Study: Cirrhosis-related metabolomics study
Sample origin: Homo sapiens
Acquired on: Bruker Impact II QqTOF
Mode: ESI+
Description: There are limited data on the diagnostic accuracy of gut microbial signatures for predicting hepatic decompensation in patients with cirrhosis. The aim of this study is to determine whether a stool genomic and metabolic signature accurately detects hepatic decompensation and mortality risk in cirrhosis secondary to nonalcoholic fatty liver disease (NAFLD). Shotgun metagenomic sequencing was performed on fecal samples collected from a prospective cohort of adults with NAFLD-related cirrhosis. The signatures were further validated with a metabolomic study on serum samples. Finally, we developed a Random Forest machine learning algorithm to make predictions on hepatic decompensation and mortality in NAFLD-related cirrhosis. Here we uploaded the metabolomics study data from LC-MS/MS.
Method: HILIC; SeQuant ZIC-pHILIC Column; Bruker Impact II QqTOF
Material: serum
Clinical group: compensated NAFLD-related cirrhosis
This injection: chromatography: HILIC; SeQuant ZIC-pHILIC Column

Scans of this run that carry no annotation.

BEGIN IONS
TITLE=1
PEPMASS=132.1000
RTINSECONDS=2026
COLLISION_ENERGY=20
86.097 999
END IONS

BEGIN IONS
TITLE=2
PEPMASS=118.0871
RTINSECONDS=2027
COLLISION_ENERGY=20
72.081 999
70.066 147
END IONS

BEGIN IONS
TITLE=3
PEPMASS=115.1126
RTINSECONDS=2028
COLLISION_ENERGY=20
72.081 999
70.065 301
END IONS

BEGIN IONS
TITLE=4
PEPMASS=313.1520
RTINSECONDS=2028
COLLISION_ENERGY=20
91.055 999
149.025 481
279.234 288
311.201 270
END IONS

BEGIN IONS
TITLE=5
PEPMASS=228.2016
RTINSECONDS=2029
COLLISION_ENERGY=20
95.086 999
109.102 507
67.055 377
100.112 359
81.071 358
END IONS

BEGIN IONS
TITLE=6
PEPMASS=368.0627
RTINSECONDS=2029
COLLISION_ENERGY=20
118.087 999
72.081 450
END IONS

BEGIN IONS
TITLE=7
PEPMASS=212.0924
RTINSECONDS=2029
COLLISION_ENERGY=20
212.095 999
89.060 826
168.078 738
END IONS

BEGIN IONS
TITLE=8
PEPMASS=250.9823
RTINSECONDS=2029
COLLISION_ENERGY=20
223.977 999
241.988 709
196.967 697
END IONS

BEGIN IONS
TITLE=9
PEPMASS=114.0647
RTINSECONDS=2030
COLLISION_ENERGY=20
70.065 999
114.067 834
END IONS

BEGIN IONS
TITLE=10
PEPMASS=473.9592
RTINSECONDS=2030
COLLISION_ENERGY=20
473.957 999
464.955 649
END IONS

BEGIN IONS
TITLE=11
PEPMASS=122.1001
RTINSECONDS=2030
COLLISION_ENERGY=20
122.097 999
END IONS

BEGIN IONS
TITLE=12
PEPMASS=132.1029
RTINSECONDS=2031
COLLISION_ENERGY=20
86.097 999
END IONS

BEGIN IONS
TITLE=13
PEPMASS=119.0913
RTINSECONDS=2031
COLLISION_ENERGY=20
72.081 999
END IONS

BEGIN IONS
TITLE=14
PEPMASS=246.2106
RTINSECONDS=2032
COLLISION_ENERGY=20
246.208 999
END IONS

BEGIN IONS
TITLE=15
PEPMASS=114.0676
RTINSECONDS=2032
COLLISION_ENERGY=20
70.066 999
114.067 559
END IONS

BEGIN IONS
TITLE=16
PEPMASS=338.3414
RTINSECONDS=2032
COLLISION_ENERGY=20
338.342 999
90.056 562
250.989 494
END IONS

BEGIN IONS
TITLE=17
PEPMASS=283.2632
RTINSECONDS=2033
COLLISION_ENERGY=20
95.087 999
73.029 945
END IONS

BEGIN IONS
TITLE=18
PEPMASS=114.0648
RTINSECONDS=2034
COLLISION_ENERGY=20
70.066 999
114.067 707
END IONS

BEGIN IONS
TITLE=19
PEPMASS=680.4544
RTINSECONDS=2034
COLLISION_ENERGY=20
663.453 999
664.454 501
607.386 243
665.463 128
608.392 98
END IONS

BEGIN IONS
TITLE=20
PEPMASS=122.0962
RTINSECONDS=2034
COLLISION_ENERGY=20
122.098 999
END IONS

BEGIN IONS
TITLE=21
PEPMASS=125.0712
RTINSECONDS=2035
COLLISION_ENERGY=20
125.072 999
84.044 704
END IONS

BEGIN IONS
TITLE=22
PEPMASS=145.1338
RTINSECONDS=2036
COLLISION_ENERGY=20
98.097 999
END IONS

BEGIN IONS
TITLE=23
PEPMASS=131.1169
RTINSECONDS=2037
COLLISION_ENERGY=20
86.097 999
131.119 194
END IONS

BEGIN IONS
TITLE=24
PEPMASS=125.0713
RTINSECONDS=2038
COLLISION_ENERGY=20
125.071 999
84.044 495
END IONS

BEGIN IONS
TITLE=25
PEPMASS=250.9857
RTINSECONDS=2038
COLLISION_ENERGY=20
223.977 999
241.988 877
250.986 635
196.966 598
END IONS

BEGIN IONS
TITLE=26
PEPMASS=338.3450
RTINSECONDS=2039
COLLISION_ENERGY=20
338.341 999
90.056 992
END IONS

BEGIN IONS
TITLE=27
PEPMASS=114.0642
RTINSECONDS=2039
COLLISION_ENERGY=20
70.065 999
114.066 810
END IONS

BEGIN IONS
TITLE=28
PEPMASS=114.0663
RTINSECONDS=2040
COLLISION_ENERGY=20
70.065 999
114.067 751
END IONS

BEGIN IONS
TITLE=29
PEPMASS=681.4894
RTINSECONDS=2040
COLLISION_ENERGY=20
663.455 999
664.458 561
607.394 208
665.465 116
608.393 102
END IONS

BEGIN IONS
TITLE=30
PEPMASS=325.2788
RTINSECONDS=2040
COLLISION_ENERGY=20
311.298 999
END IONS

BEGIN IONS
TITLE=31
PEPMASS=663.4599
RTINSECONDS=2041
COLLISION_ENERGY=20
663.454 999
END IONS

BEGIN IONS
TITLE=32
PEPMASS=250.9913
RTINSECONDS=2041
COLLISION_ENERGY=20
223.976 999
241.985 589
196.966 531
END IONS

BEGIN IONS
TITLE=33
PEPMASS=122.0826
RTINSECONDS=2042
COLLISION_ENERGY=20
79.054 999
END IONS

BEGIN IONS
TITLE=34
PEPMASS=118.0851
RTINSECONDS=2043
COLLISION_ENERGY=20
72.081 999
70.066 111
END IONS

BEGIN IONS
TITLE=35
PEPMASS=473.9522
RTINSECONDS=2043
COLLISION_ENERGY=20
473.959 999
464.957 673
END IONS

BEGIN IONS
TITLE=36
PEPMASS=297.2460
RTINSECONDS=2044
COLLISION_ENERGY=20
87.044 999
END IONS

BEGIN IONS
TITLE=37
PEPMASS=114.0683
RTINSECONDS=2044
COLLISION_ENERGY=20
70.066 999
114.067 747
END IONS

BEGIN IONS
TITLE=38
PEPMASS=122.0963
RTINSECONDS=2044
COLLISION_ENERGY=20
122.097 999
END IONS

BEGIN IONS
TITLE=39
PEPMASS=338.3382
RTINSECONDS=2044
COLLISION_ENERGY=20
90.055 999
338.342 814
END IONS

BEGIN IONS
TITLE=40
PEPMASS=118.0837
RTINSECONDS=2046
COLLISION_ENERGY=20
72.081 999
70.065 166
END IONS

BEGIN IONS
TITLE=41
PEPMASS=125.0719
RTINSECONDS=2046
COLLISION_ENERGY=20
125.072 999
84.045 758
END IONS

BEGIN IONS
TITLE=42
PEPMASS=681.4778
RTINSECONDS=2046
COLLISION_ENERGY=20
663.455 999
664.456 448
607.392 251
665.462 157
608.391 124
END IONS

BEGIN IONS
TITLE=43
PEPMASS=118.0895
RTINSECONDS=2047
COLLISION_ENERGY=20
72.081 999
END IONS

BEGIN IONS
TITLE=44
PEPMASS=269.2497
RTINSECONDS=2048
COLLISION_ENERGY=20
250.987 999
241.988 528
223.977 426
251.984 273
END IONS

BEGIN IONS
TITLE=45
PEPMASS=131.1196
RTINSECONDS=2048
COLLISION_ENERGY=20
86.097 999
END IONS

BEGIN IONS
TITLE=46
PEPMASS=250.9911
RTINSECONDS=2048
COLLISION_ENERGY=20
241.987 999
223.977 936
196.966 498
END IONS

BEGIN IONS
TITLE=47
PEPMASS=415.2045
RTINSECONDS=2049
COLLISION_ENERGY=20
119.086 999
END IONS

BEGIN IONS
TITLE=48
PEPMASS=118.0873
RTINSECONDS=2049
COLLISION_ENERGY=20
72.081 999
END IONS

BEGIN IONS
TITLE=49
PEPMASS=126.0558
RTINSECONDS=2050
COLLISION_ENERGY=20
84.045 999
108.045 966
END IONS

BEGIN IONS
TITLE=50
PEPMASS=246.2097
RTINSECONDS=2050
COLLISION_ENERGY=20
246.204 999
END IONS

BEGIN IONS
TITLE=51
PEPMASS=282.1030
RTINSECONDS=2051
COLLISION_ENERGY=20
73.028 999
282.101 742
END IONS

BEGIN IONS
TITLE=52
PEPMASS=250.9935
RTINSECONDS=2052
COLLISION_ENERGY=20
223.978 999
241.988 906
196.966 599
END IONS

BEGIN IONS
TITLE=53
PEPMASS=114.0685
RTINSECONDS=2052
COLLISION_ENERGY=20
114.067 999
70.066 932
END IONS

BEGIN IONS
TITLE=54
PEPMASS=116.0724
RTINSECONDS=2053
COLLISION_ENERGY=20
72.081 999
70.065 299
114.067 146
END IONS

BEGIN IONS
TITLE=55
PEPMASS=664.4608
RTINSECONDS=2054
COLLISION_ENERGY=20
663.454 999
END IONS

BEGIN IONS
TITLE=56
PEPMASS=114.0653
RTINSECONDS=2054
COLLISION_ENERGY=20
70.065 999
114.067 895
END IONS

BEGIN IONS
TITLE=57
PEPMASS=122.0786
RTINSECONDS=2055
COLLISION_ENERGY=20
122.097 999
END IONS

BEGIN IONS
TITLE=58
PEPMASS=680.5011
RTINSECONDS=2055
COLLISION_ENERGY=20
663.455 999
664.457 447
607.392 208
665.463 126
END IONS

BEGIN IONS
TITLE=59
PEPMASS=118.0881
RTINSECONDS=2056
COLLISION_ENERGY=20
72.081 999
70.066 119
END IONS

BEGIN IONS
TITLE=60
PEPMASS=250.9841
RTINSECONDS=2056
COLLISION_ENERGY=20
223.977 999
241.987 911
196.966 553
250.986 390
END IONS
